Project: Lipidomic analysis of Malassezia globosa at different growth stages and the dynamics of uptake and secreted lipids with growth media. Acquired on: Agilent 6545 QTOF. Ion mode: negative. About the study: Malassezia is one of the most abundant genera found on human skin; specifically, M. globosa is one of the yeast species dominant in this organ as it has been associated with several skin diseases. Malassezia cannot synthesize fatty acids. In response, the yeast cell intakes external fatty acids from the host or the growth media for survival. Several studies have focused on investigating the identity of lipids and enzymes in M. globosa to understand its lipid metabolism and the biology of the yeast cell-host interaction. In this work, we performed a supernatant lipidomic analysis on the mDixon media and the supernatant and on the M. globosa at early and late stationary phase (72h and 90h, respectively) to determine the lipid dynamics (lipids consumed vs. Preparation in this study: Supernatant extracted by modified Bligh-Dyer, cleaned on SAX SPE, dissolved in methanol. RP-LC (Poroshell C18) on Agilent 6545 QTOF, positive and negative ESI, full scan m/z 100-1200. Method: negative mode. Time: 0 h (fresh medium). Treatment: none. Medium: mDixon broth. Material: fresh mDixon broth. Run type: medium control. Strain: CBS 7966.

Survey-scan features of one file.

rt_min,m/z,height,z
23.27,218.053,4.4e3,-
23.27,219.049,9.6e3,-
23.27,239.060,4.0e3,1
23.28,429.268,1.0e4,-
23.28,204.997,7.4e3,-
23.28,565.380,4.8e3,1
23.28,223.029,3.7e3,-
23.28,761.600,9.8e3,-
23.28,165.041,3.5e3,-
23.29,290.055,5.2e3,-
23.29,145.049,3.5e3,-
23.29,291.052,6.9e3,1
23.30,762.603,5.7e3,1
23.30,204.001,4.0e3,-
23.31,658.398,8.7e3,-
23.32,445.318,4.4e3,-
23.54,515.323,3.3e3,-
23.72,485.317,3.7e3,-
23.72,489.314,3.7e3,1
23.78,417.323,5.4e3,-
23.79,657.395,1.6e4,-
23.80,457.300,1.4e4,-
23.80,219.049,1.1e4,1
23.80,223.029,6.9e3,-
23.80,290.055,5.7e3,-
23.80,218.053,5.0e3,-
23.80,204.001,4.1e3,-
23.80,761.600,1.1e4,1
23.80,204.997,6.8e3,-
23.81,291.051,7.7e3,1
23.82,239.060,9.1e3,1
23.82,165.041,6.8e3,1
23.82,191.000,3.7e3,-
23.82,429.268,7.3e3,-
23.82,565.380,5.6e3,-
23.82,313.079,5.3e3,-
23.82,145.049,3.4e3,-
23.83,658.398,7.5e3,1
23.83,763.602,3.9e3,-
23.85,1829.429,5.9e3,1
23.85,501.362,3.4e3,-
23.86,1824.432,1.3e4,1
23.87,1823.432,6.9e3,-
23.87,297.048,5.5e3,-
23.87,1940.424,3.5e3,1
23.87,371.067,3.4e3,1
24.17,371.067,5.2e3,-
24.18,1897.451,1.4e4,-
24.18,297.048,8.6e3,1
24.18,1898.452,2.7e4,1
24.18,219.049,1.3e4,1
24.18,290.055,8.1e3,-
24.19,291.051,1.1e4,1
24.19,457.300,9.3e3,-
24.19,191.000,5.3e3,-
24.19,218.053,6.6e3,-
24.20,429.269,5.3e3,1
24.22,761.600,1.0e4,1
24.23,458.311,3.4e3,-
24.29,657.395,1.7e4,-
24.30,460.317,3.7e3,-
24.31,658.398,8.9e3,1
24.32,445.318,4.1e3,-
24.32,501.362,3.4e3,1
24.33,459.315,7.5e3,-
24.33,458.316,3.9e3,-
24.38,1972.470,1.5e4,1
24.38,1971.468,7.6e3,-
24.41,219.049,1.6e4,1
24.41,105.017,4.5e3,-
24.41,290.055,9.2e3,-
24.41,218.053,8.1e3,-
24.41,204.000,4.7e3,-
24.42,191.001,5.4e3,-
24.42,304.051,3.6e3,-
24.46,763.601,3.6e3,-
24.50,297.048,8.1e3,-
24.50,488.313,7.3e3,-
24.52,458.316,3.5e3,-
24.52,487.310,2.3e4,-
24.55,566.382,3.5e3,-
24.56,318.104,3.3e3,-
24.56,305.048,3.7e3,1
24.57,291.051,1.4e4,1
24.57,218.053,8.8e3,-
24.57,145.049,5.6e3,-
24.57,204.997,8.9e3,-
24.59,304.051,4.1e3,-
24.60,223.029,1.3e4,1
24.60,313.079,7.9e3,-
24.61,371.067,5.4e3,1
24.62,487.311,1.4e4,-
24.63,293.179,4.1e3,-
24.64,486.314,7.0e3,-
24.64,459.314,5.2e3,-
24.65,565.380,6.2e3,-
24.66,239.060,1.3e4,-
24.66,165.041,1.2e4,-
24.67,131.013,4.9e3,-
24.71,130.017,3.5e3,-
